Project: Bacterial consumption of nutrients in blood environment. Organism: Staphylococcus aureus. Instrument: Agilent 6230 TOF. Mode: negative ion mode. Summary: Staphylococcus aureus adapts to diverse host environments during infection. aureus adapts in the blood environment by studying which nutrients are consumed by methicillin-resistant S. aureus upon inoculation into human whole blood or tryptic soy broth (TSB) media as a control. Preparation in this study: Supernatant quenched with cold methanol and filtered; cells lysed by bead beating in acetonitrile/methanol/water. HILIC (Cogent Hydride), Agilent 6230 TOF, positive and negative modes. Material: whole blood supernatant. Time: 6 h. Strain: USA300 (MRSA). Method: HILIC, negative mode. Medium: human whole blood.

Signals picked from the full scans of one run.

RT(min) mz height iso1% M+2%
12.43 306.923 1.2e4 - -
12.43 668.790 1.0e4 - -
12.43 328.882 8.1e3 - -
12.43 622.806 6.3e3 - -
12.44 549.849 6.7e3 - -
12.46 460.874 8.3e3 - -
12.53 175.960 1.9e4 - -
12.53 144.919 1.1e4 - -
12.53 320.886 7.5e3 - -
12.53 554.856 7.5e3 - -
12.53 424.890 6.1e3 - -
12.54 762.772 7.1e3 - -
12.56 674.801 9.0e3 - -
12.58 542.845 6.6e3 - -
12.59 656.869 8.9e3 - -
12.61 516.853 6.8e3 - -
12.61 320.892 6.4e3 - -
12.63 412.892 1.3e4 - -
12.64 1037.999 8.9e3 - -
12.64 262.939 7.1e3 - -
12.64 658.815 7.1e3 - -
12.66 570.843 1.3e4 - -
12.66 184.949 9.5e3 - -
12.66 396.910 7.8e3 - -
12.68 181.976 2.1e4 - -
12.68 386.896 1.2e4 - -
12.68 182.976 8.3e3 - -
12.68 388.889 8.1e3 - -
12.68 648.799 6.3e3 - -
12.71 638.827 6.7e3 - -
12.73 440.886 1.3e4 - -
12.74 110.984 2.0e4 - -
12.74 136.987 1.3e4 - -
12.74 132.919 8.9e3 - -
12.74 416.882 6.5e3 - -
12.74 528.856 6.4e3 - -
12.76 402.901 9.4e3 - -
12.76 612.826 8.1e3 - -
12.76 518.843 7.2e3 - -
12.76 550.854 6.8e3 - -
12.76 171.065 6.2e3 - -
12.78 189.959 8.8e3 - -
12.78 508.867 7.7e3 - -
12.78 480.873 6.7e3 - -
12.78 63.981 6.4e3 - -
12.79 190.952 1.8e4 - -
12.79 414.884 1.2e4 - -
12.79 205.957 1.2e4 - -
12.79 186.964 1.0e4 - -
12.79 346.906 9.8e3 - -
12.79 424.891 7.9e3 - -
12.79 243.949 6.3e3 - -
12.81 250.945 2.7e4 - -
12.81 258.937 1.6e4 - -
12.81 162.961 1.5e4 - -
12.81 202.964 1.4e4 - -
12.81 378.138 1.2e4 - -
12.81 350.922 1.2e4 - -
12.81 262.947 8.6e3 - -
12.81 362.915 8.6e3 - -
12.81 450.871 7.2e3 - -
12.81 182.979 6.8e3 - -
12.83 220.961 1.9e4 - -
12.83 402.895 1.0e4 - -
12.83 482.865 7.8e3 - -
12.83 382.897 7.6e3 - -
12.83 366.918 7.1e3 - -
12.83 84.986 6.0e3 - -
12.84 268.939 1.2e4 - -
12.84 168.957 1.1e4 - -
12.84 352.921 6.0e3 - -
12.86 306.935 3.0e4 - -
12.86 388.894 9.4e3 - -
12.86 248.850 7.7e3 - -
12.86 508.861 6.5e3 - -
12.86 241.957 6.3e3 - -
12.86 534.837 5.9e3 - -
12.88 486.868 1.1e4 - -
12.88 358.921 9.9e3 - -
12.88 360.913 8.1e3 - -
12.88 460.872 7.6e3 - -
12.88 376.900 6.9e3 - -
12.89 308.934 1.7e4 - -
12.89 111.860 8.8e3 - -
12.89 370.909 6.4e3 - -
12.89 496.853 6.0e3 - -
12.91 332.923 2.9e4 - -
12.91 281.938 1.3e4 - -
12.91 291.942 9.2e3 - -
12.91 262.943 8.7e3 - -
12.91 516.846 6.6e3 - -
12.91 554.840 6.3e3 - -
12.93 171.834 1.1e4 - -
12.93 544.843 8.9e3 - -
12.93 307.938 6.0e3 - -
12.96 292.937 2.2e4 - -
12.96 239.943 8.4e3 - -
12.96 136.997 7.0e3 - -
12.96 460.867 6.7e3 - -
12.98 334.920 2.3e4 - -
12.98 496.844 7.5e3 - -
12.98 246.942 7.4e3 - -
12.98 223.948 6.6e3 - -
12.99 324.927 1.7e4 - -
12.99 164.835 1.7e4 - -
12.99 326.919 1.0e4 - -
12.99 63.984 8.8e3 - -
12.99 528.848 6.5e3 - -
13.01 410.892 9.3e3 - -
13.01 358.917 7.8e3 - -
13.01 153.976 6.8e3 - -
13.03 314.925 3.0e4 21 -
13.03 340.924 1.7e4 - -
13.03 299.933 8.6e3 - -
13.04 316.929 2.6e4 - -
13.04 249.955 2.4e4 - -
13.04 318.920 1.2e4 - -
13.04 342.927 1.1e4 - -
13.04 394.894 8.7e3 - -
13.04 110.991 7.6e3 - -
13.04 398.889 6.7e3 - -
13.08 276.945 1.4e4 - -
13.08 252.949 6.9e3 - -
13.08 408.891 6.8e3 - -
13.08 366.918 6.7e3 - -
13.09 224.944 1.7e4 - -
13.09 474.861 6.4e3 - -
13.13 300.922 2.1e4 20 -
13.14 376.901 7.0e3 - -
13.16 144.923 2.4e4 - -
13.16 283.005 1.4e4 - -
13.18 374.906 6.8e3 - -
13.18 360.909 6.6e3 - -
13.18 524.838 6.1e3 - -
13.19 196.952 1.0e4 - -
13.19 302.918 9.3e3 - -
13.19 162.963 6.8e3 - -
13.19 462.868 6.8e3 - -
13.19 482.860 6.7e3 - -
13.23 324.924 1.0e4 - -
13.24 416.899 7.2e3 - -
13.24 476.854 6.9e3 - -
13.26 308.929 1.1e4 - -
13.26 216.020 6.7e3 - -
13.28 63.985 9.5e3 - -
13.28 400.903 8.9e3 - -
13.28 466.868 6.5e3 - -
13.29 262.924 8.0e3 - -
13.31 216.950 9.5e3 - -
13.33 388.886 7.5e3 - -
13.33 374.908 7.3e3 - -
13.33 436.879 6.0e3 - -
13.36 234.914 5.9e3 - -
13.38 1037.999 1.0e4 - -
13.38 262.927 7.3e3 - -
13.39 212.964 2.1e4 - -
13.39 194.967 1.8e4 - -
13.39 390.903 1.1e4 - -
13.39 398.895 6.7e3 - -
13.39 376.907 6.0e3 - -
13.41 292.935 9.0e3 - -
13.43 550.845 6.1e3 - -
13.44 220.959 1.2e4 - -
13.46 250.954 1.2e4 - -
13.48 326.912 8.3e3 - -
13.48 281.005 7.3e3 - -
13.49 326.916 8.0e3 - -
13.49 424.890 6.2e3 - -
13.51 196.949 1.1e4 - -
13.51 175.969 7.0e3 - -
13.54 211.969 1.3e4 - -
13.54 235.031 7.6e3 - -
13.54 171.063 6.7e3 - -
13.56 340.924 9.5e3 - -
13.56 186.966 6.7e3 - -
13.58 213.019 9.1e3 - -
13.59 514.867 6.2e3 - -
13.63 209.972 1.8e4 - -
13.63 284.931 8.7e3 - -
13.63 430.863 6.1e3 - -
13.64 192.970 1.8e4 - -
13.64 135.971 9.9e3 - -
13.68 116.927 6.1e3 - -
13.69 340.925 9.3e3 - -
13.69 324.921 7.1e3 - -
13.71 1037.981 1.1e4 - -
13.71 235.948 5.9e3 - -
13.73 290.938 1.3e4 - -
13.73 206.963 7.2e3 - -
13.74 240.944 8.4e3 - -
13.74 137.001 8.1e3 - -
13.74 550.852 6.1e3 - -
13.76 476.856 6.5e3 - -
13.76 430.868 6.3e3 - -
13.78 232.926 1.6e4 - -
13.79 392.893 6.9e3 - -
13.81 216.945 8.3e3 - -
13.83 137.004 9.5e3 - -
13.83 281.006 7.4e3 - -
13.83 959.993 6.6e3 - -
